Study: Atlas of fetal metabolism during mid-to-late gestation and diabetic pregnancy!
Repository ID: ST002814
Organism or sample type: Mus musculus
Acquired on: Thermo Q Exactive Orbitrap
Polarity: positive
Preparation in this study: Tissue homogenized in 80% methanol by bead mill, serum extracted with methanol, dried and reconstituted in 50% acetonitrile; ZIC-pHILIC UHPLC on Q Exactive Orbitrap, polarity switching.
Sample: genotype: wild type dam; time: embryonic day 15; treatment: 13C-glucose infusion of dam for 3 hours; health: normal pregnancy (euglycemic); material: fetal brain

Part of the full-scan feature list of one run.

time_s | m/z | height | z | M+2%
594 | 612.1803 | 9.7e4 | - | -
594 | 304.1609 | 9.6e4 | 1 | -
594 | 488.1632 | 9.0e4 | 1 | -
594 | 380.1292 | 7.7e4 | - | -
594 | 322.1237 | 7.5e4 | - | -
594 | 424.1552 | 6.3e4 | - | -
594 | 710.5060 | 6.1e4 | - | -
594 | 812.0927 | 5.7e4 | - | -
594 | 827.9217 | 5.4e4 | 3 | -
594 | 834.0635 | 5.1e4 | 1 | -
594 | 621.8187 | 4.7e4 | - | -
594 | 117.1024 | 4.6e4 | - | -
594 | 158.0443 | 4.3e4 | - | -
594 | 88.0390 | 3.7e4 | - | -
594 | 565.1268 | 3.4e4 | 1 | -
594 | 269.0764 | 2.6e4 | - | -
594 | 76.2736 | 2.0e4 | - | -
594 | 257.1683 | 1.8e4 | - | -
594 | 679.2047 | 1.7e4 | - | -
594 | 567.1335 | 1.7e4 | - | -
594 | 332.1847 | 1.3e4 | - | -
594 | 78.8810 | 1.2e4 | - | -
598 | 475.2026 | 2.1e5 | 1 | -
598 | 626.2140 | 1.0e5 | - | -
598 | 647.1437 | 6.9e4 | 1 | -
598 | 70.1295 | 6.6e4 | - | -
598 | 305.1158 | 5.5e4 | - | -
598 | 547.1638 | 4.7e4 | - | -
598 | 446.1164 | 4.3e4 | - | -
598 | 206.1519 | 3.0e4 | - | -
598 | 394.1448 | 2.8e4 | - | -
598 | 993.5055 | 2.4e4 | - | -
598 | 203.0722 | 2.3e4 | - | -
598 | 384.0701 | 2.2e4 | - | -
598 | 993.3047 | 1.8e4 | - | -
598 | 932.0389 | 1.5e4 | - | -
598 | 569.1437 | 1.3e4 | - | -
598 | 454.1599 | 1.1e4 | - | -
598 | 173.1169 | 1.0e4 | - | -
598 | 225.1229 | 9.9e3 | - | -
601 | 147.1127 | 1.8e5 | 1 | -
601 | 538.1669 | 1.7e5 | 1 | -
601 | 404.0246 | 8.2e4 | - | -
601 | 187.0001 | 3.8e4 | - | -
601 | 349.0612 | 3.2e4 | - | -
601 | 368.0935 | 2.8e4 | - | -
601 | 204.0268 | 2.0e4 | - | -
601 | 554.1406 | 1.9e4 | - | -
601 | 447.0381 | 1.8e4 | - | -
601 | 645.1300 | 1.2e4 | - | -
601 | 189.1344 | 1.2e4 | - | -
601 | 134.0810 | 9.8e3 | - | -
604 | 290.0977 | 1.1e5 | 1 | -
604 | 192.0501 | 9.5e4 | - | -
604 | 291.0817 | 6.4e4 | - | -
604 | 265.0557 | 5.7e4 | - | -
604 | 204.1473 | 4.0e4 | - | -
604 | 828.5895 | 3.3e4 | - | -
604 | 529.9857 | 2.3e4 | - | -
604 | 201.9726 | 1.2e4 | - | -
604 | 202.1070 | 1.2e4 | - | -
604 | 164.9299 | 9.9e3 | - | -
608 | 212.0638 | 7.3e4 | 1 | -
608 | 330.0723 | 4.8e4 | - | -
608 | 203.0064 | 4.2e4 | - | -
608 | 218.9840 | 2.8e4 | - | -
608 | 340.0799 | 2.6e4 | - | -
608 | 395.0858 | 2.1e4 | - | -
608 | 203.1401 | 2.1e4 | - | -
608 | 313.0633 | 2.0e4 | - | -
608 | 156.1282 | 1.4e4 | - | -
608 | 198.1122 | 1.0e4 | - | -
611 | 746.0967 | 7.3e4 | 1 | -
611 | 301.1519 | 6.2e4 | - | -
611 | 203.1833 | 2.8e4 | - | -
611 | 316.1612 | 2.3e4 | - | -
611 | 284.0526 | 1.7e4 | - | -
611 | 150.0582 | 1.3e4 | - | -
611 | 160.1331 | 9.7e3 | - | -
611 | 317.1535 | 8.6e3 | - | -
614 | 100.1125 | 1.9e5 | - | -
614 | 309.1650 | 1.4e5 | 1 | -
614 | 212.0610 | 1.3e5 | 1 | -
614 | 250.0505 | 1.2e5 | - | -
614 | 188.1155 | 1.2e5 | - | -
614 | 238.0376 | 1.1e5 | - | -
614 | 355.0182 | 7.7e4 | - | -
614 | 669.0777 | 5.8e4 | 1 | 56
614 | 399.1438 | 5.5e4 | 1 | -
614 | 382.1997 | 5.4e4 | - | -
614 | 537.0979 | 3.4e4 | - | -
614 | 372.0448 | 3.3e4 | - | -
614 | 146.1651 | 3.0e4 | - | -
614 | 824.2455 | 2.5e4 | - | -
614 | 70.5707 | 2.4e4 | - | -
614 | 320.1085 | 2.4e4 | - | -
614 | 212.0490 | 1.9e4 | - | -
614 | 156.0557 | 1.3e4 | - | -
614 | 89.1078 | 1.3e4 | - | -
614 | 104.0594 | 1.2e4 | - | -
614 | 308.0333 | 1.2e4 | - | -
614 | 171.0882 | 1.1e4 | - | -
614 | 201.1595 | 1.1e4 | - | -
614 | 179.0483 | 1.1e4 | - | -
614 | 520.1810 | 1.0e4 | - | -
614 | 279.1009 | 9.6e3 | - | -
614 | 264.1589 | 9.6e3 | - | -
614 | 118.0726 | 9.4e3 | - | -
614 | 118.0513 | 9.1e3 | - | -
614 | 204.0864 | 8.8e3 | - | -
617 | 308.0820 | 1.3e5 | 2 | -
617 | 277.1025 | 1.2e5 | - | -
617 | 590.0885 | 1.1e5 | 1 | -
617 | 212.1054 | 9.7e4 | - | -
617 | 613.1981 | 6.7e4 | - | -
617 | 112.0872 | 6.4e4 | - | -
617 | 212.0570 | 6.0e4 | - | -
617 | 651.1081 | 5.7e4 | 1 | -
617 | 375.2230 | 5.3e4 | - | -
617 | 613.2095 | 4.6e4 | - | -
617 | 657.1202 | 3.5e4 | - | -
617 | 261.1208 | 2.4e4 | - | -
617 | 246.1331 | 2.3e4 | - | -
617 | 484.1156 | 2.2e4 | - | -
617 | 184.1011 | 1.6e4 | - | -
617 | 193.0947 | 1.5e4 | - | -
617 | 274.1758 | 1.5e4 | - | -
617 | 104.0827 | 1.3e4 | - | -
617 | 218.1497 | 1.3e4 | - | -
617 | 187.0964 | 1.2e4 | - | -
617 | 216.1228 | 1.1e4 | - | -
617 | 171.0531 | 1.0e4 | - | -
617 | 171.1203 | 1.0e4 | - | -
617 | 394.1885 | 9.7e3 | - | -
617 | 353.1135 | 9.4e3 | - | -
617 | 118.1007 | 9.0e3 | - | -
621 | 315.1577 | 1.9e5 | - | -
621 | 212.1307 | 1.1e5 | 1 | -
621 | 612.1262 | 4.5e4 | - | -
621 | 387.1391 | 1.8e4 | - | -
621 | 749.0790 | 1.7e4 | - | -
621 | 150.0760 | 8.7e3 | - | -
624 | 711.1252 | 1.8e5 | 1 | -
624 | 733.1060 | 7.2e4 | 1 | 22
624 | 245.0765 | 4.7e4 | - | -
624 | 212.1377 | 4.1e4 | - | -
624 | 342.2013 | 3.1e4 | - | -
624 | 285.0690 | 2.0e4 | - | -
624 | 226.1072 | 1.1e4 | - | -
624 | 101.1158 | 1.0e4 | - | -
624 | 467.9957 | 1.0e4 | - | -
627 | 248.0760 | 1.4e5 | 1 | -
627 | 212.1793 | 9.2e4 | - | -
627 | 249.0713 | 6.7e4 | - | -
627 | 244.0232 | 4.5e4 | - | -
627 | 260.0008 | 3.0e4 | - | -
627 | 103.0870 | 2.3e4 | - | -
627 | 202.9972 | 2.3e4 | - | -
627 | 224.9785 | 2.2e4 | - | -
627 | 198.9430 | 1.6e4 | - | -
627 | 133.0607 | 1.5e4 | - | -
627 | 423.1822 | 1.4e4 | - | -
627 | 213.0155 | 1.2e4 | - | -
627 | 118.0514 | 1.2e4 | - | -
627 | 290.0718 | 1.1e4 | - | -
627 | 202.1438 | 1.1e4 | - | -
627 | 201.1122 | 1.0e4 | - | -
627 | 311.0897 | 8.3e3 | - | -
631 | 142.9385 | 7.7e4 | - | -
631 | 137.9832 | 4.4e4 | - | -
631 | 212.1086 | 3.8e4 | - | -
631 | 176.9614 | 2.5e4 | - | -
631 | 133.0277 | 2.5e4 | - | -
631 | 218.9746 | 1.7e4 | - | -
631 | 264.0532 | 1.6e4 | - | -
631 | 183.9651 | 1.6e4 | - | -
631 | 397.1016 | 1.5e4 | - | -
631 | 164.9204 | 1.4e4 | - | -
631 | 158.9124 | 1.2e4 | - | -
631 | 280.2628 | 1.1e4 | - | -
631 | 193.9881 | 9.9e3 | - | -
631 | 300.9736 | 9.8e3 | - | -
635 | 621.9389 | 4.8e4 | - | -
635 | 250.0376 | 4.3e4 | 1 | 23
635 | 138.0548 | 6.2e3 | - | -
638 | 484.9746 | 2.2e5 | 1 | 5
638 | 444.0306 | 2.2e5 | 1 | -
638 | 547.9707 | 1.8e5 | 1 | 15
638 | 523.9707 | 1.3e5 | 1 | 13
638 | 506.9570 | 1.2e5 | - | -
638 | 506.9426 | 6.3e4 | 1 | 23
638 | 564.9971 | 4.7e4 | 1 | 25
638 | 524.9543 | 2.8e4 | - | -
638 | 212.1175 | 2.2e4 | - | -
638 | 541.9813 | 2.1e4 | - | -
638 | 528.9409 | 1.9e4 | - | -
638 | 262.1432 | 1.2e4 | - | -
638 | 422.0351 | 1.1e4 | - | -
638 | 213.1797 | 1.1e4 | - | -
638 | 118.1203 | 9.0e3 | - | -
638 | 195.0649 | 7.8e3 | - | -
638 | 166.0497 | 7.1e3 | - | -
638 | 242.1575 | 7.1e3 | - | -
641 | 213.0707 | 8.9e4 | - | -
641 | 268.0657 | 6.7e4 | - | -
641 | 298.0594 | 5.8e4 | - | -
641 | 193.0341 | 5.5e4 | - | -
641 | 299.0627 | 5.3e4 | - | -
641 | 256.0297 | 5.3e4 | - | -
641 | 296.0971 | 5.1e4 | - | -
641 | 238.0918 | 5.1e4 | - | -
641 | 214.0742 | 3.5e4 | - | -
641 | 147.0287 | 3.3e4 | - | -
641 | 270.0725 | 3.1e4 | - | -
641 | 563.9480 | 2.7e4 | - | -
641 | 269.0693 | 2.7e4 | - | -
641 | 194.0374 | 2.5e4 | - | -
641 | 195.0410 | 2.4e4 | - | -
641 | 240.0981 | 2.3e4 | - | -
641 | 300.0658 | 2.3e4 | - | -
641 | 257.0331 | 2.3e4 | - | -
641 | 698.9701 | 2.2e4 | - | -
641 | 466.0127 | 2.1e4 | - | -
641 | 569.9526 | 2.1e4 | - | -
641 | 274.0400 | 2.1e4 | - | -
641 | 297.1003 | 2.0e4 | - | -
641 | 298.1037 | 2.0e4 | - | -
641 | 561.9680 | 1.8e4 | - | -
641 | 239.0950 | 1.8e4 | - | -
641 | 604.9188 | 1.6e4 | - | -
641 | 528.9231 | 1.5e4 | - | -
641 | 190.1568 | 1.5e4 | - | -
641 | 175.0236 | 1.4e4 | - | -
641 | 254.1608 | 1.1e4 | - | -
641 | 301.0690 | 1.1e4 | - | -
641 | 276.0467 | 9.4e3 | - | -
641 | 140.0211 | 8.5e3 | - | -
645 | 216.0192 | 2.2e5 | - | -
645 | 297.0562 | 1.2e5 | - | -
645 | 230.9899 | 8.5e4 | - | -
645 | 218.0258 | 8.4e4 | - | -
645 | 264.0709 | 7.2e4 | - | -
645 | 232.9966 | 4.1e4 | - | -
645 | 231.9930 | 3.4e4 | - | -
645 | 219.0295 | 3.1e4 | - | -
645 | 224.0760 | 3.0e4 | - | -
645 | 236.9979 | 2.8e4 | - | -
645 | 189.0895 | 2.0e4 | - | -
645 | 258.0363 | 1.9e4 | - | -
645 | 214.6463 | 1.6e4 | - | -
645 | 164.1280 | 1.6e4 | - | -
645 | 298.1866 | 1.6e4 | - | -
645 | 299.0536 | 1.5e4 | - | -
645 | 233.9996 | 1.4e4 | - | -
645 | 313.0334 | 1.0e4 | - | -
645 | 189.1231 | 1.0e4 | - | -
645 | 278.2110 | 9.4e3 | - | -
648 | 606.0829 | 4.1e4 | 1 | -
648 | 278.0115 | 2.1e4 | - | -
648 | 286.0528 | 1.8e4 | - | -
648 | 368.0403 | 1.5e4 | - | -
648 | 608.0897 | 1.4e4 | - | -
648 | 609.0926 | 1.3e4 | - | -
648 | 270.1806 | 1.2e4 | - | -
648 | 239.0043 | 1.2e4 | - | -
648 | 238.0012 | 9.7e3 | - | -
648 | 354.0061 | 9.6e3 | - | -
651 | 369.2488 | 1.8e5 | 1 | -
651 | 341.0025 | 8.1e4 | 1 | -
651 | 406.1448 | 4.3e4 | - | -
651 | 185.1283 | 4.0e4 | - | -
651 | 344.0126 | 3.2e4 | - | -
651 | 343.0092 | 2.7e4 | - | -
651 | 322.9919 | 2.4e4 | - | -
651 | 347.0226 | 2.1e4 | - | -
651 | 243.1372 | 1.7e4 | - | -
651 | 345.0158 | 1.5e4 | - | -
651 | 363.9879 | 9.9e3 | - | -
651 | 323.9953 | 8.9e3 | - | -
651 | 258.1560 | 8.5e3 | - | -
655 | 212.1783 | 7.2e4 | - | -
655 | 212.1344 | 1.6e4 | - | -
655 | 507.9615 | 1.4e4 | - | -
655 | 326.0021 | 1.1e4 | - | -
658 | 483.9908 | 2.2e5 | 1 | -
658 | 505.9583 | 5.7e4 | - | -
658 | 133.0561 | 3.0e4 | - | -
658 | 522.9870 | 2.9e4 | - | -
658 | 505.9739 | 2.0e4 | - | -
658 | 527.9400 | 1.9e4 | - | -
658 | 527.0329 | 1.1e4 | - | -
658 | 364.9913 | 8.8e3 | - | -
658 | 324.9985 | 8.7e3 | - | -
658 | 112.0508 | 7.4e3 | - | -
658 | 216.1229 | 7.3e3 | - | -
658 | 128.1070 | 6.7e3 | - | -
661 | 306.0925 | 2.0e5 | 1 | -
661 | 357.2487 | 1.7e5 | 1 | -
661 | 328.0743 | 6.6e4 | - | -
661 | 212.0151 | 6.4e4 | - | -
661 | 179.1283 | 4.1e4 | - | -
661 | 344.1842 | 3.8e4 | - | -
661 | 155.0789 | 3.6e4 | - | -
661 | 546.9860 | 3.2e4 | - | -
661 | 134.0943 | 2.2e4 | - | -
661 | 188.1755 | 1.9e4 | - | -
661 | 163.1075 | 1.7e4 | - | -
661 | 344.0485 | 1.5e4 | - | -
661 | 603.9352 | 1.1e4 | - | -
661 | 137.1104 | 1.0e4 | - | -
661 | 196.0929 | 8.1e3 | - | -
661 | 177.0866 | 8.1e3 | - | -
661 | 195.0589 | 7.3e3 | - | -
665 | 133.0799 | 3.5e4 | - | -
665 | 136.1071 | 2.5e4 | - | -
665 | 133.1377 | 2.4e4 | - | -
665 | 133.0921 | 2.1e4 | - | -
665 | 133.0929 | 1.9e4 | - | -
665 | 177.0609 | 1.1e4 | - | -
665 | 70.0658 | 1.0e4 | - | -
665 | 196.1177 | 5.8e3 | - | -
669 | 306.0749 | 6.4e4 | - | -
669 | 340.0623 | 1.2e4 | - | -
672 | 424.1011 | 4.5e4 | 1 | -
672 | 372.0344 | 4.0e4 | - | -
672 | 328.0571 | 9.6e3 | - | -
672 | 180.9038 | 4.9e3 | - | -
676 | 243.1574 | 2.1e4 | - | -
676 | 223.9540 | 1.5e4 | - | -
676 | 161.1200 | 1.4e4 | - | -
676 | 133.1152 | 1.3e4 | - | -
676 | 205.0040 | 7.6e3 | - | -
676 | 198.9431 | 7.1e3 | - | -
676 | 232.1649 | 6.6e3 | - | -
676 | 332.0529 | 6.5e3 | - | -
676 | 113.0712 | 5.9e3 | - | -
676 | 253.1795 | 5.6e3 | - | -
679 | 244.0331 | 8.6e3 | - | -
679 | 260.0101 | 8.4e3 | - | -
679 | 551.9528 | 6.9e3 | - | -
683 | 372.2154 | 8.9e4 | 1 | -
683 | 183.1102 | 5.4e4 | - | -
683 | 213.0945 | 3.5e4 | - | -
683 | 144.1017 | 2.9e4 | - | -
683 | 162.1254 | 2.5e4 | - | -
683 | 188.1391 | 2.0e4 | - | -
683 | 205.0923 | 2.0e4 | - | -
683 | 162.9289 | 1.6e4 | - | -
683 | 242.9990 | 1.6e4 | - | -
683 | 223.0900 | 1.2e4 | - | -
683 | 290.0340 | 9.2e3 | - | -
683 | 218.1497 | 8.6e3 | - | -
683 | 116.1065 | 7.2e3 | - | -
683 | 265.1502 | 6.6e3 | - | -
683 | 246.2426 | 6.6e3 | - | -
683 | 206.0550 | 6.5e3 | - | -
686 | 358.0291 | 4.8e4 | - | -
686 | 161.1055 | 3.2e4 | - | -
686 | 362.9843 | 2.9e4 | - | -
686 | 161.1489 | 2.5e4 | - | -
686 | 161.1353 | 2.3e4 | - | -
686 | 164.9299 | 2.2e4 | - | -
686 | 161.1340 | 1.5e4 | - | -
686 | 201.9726 | 1.5e4 | - | -
686 | 180.0616 | 1.1e4 | - | -
686 | 205.1181 | 8.7e3 | - | -
686 | 384.9663 | 8.0e3 | - | -
686 | 221.0169 | 7.8e3 | - | -
686 | 281.1278 | 7.6e3 | - | -
686 | 161.1373 | 7.6e3 | - | -
686 | 178.9861 | 5.7e3 | - | -
690 | 161.1818 | 2.9e4 | - | -
690 | 275.0905 | 1.9e4 | - | -
690 | 161.0766 | 1.3e4 | - | -
690 | 625.0057 | 8.4e3 | - | -
690 | 179.0276 | 8.2e3 | - | -
690 | 177.0545 | 6.6e3 | - | -
690 | 81.0453 | 5.4e3 | - | -
690 | 213.1232 | 5.3e3 | - | -
690 | 184.1332 | 5.2e3 | - | -
693 | 598.0669 | 8.6e4 | 1 | 15
693 | 603.0239 | 2.6e4 | - | -
693 | 261.1205 | 2.5e4 | - | -
693 | 163.0326 | 1.8e4 | - | -
693 | 405.0090 | 1.7e4 | - | -
693 | 220.9248 | 1.4e4 | - | -
693 | 601.0770 | 9.1e3 | - | -
693 | 422.0348 | 7.9e3 | - | -
693 | 185.9902 | 5.8e3 | - | -
693 | 124.0040 | 5.8e3 | - | -
693 | 274.1756 | 5.7e3 | - | -
697 | 142.9480 | 5.7e4 | - | -
697 | 122.0064 | 3.9e4 | - | -
697 | 177.1021 | 3.2e4 | - | -
697 | 160.0756 | 2.7e4 | - | -
697 | 217.9498 | 1.7e4 | - | -
697 | 274.0565 | 1.4e4 | - | -
697 | 82.0143 | 7.7e3 | - | -
697 | 312.9998 | 7.5e3 | - | -
697 | 239.9320 | 7.1e3 | - | -
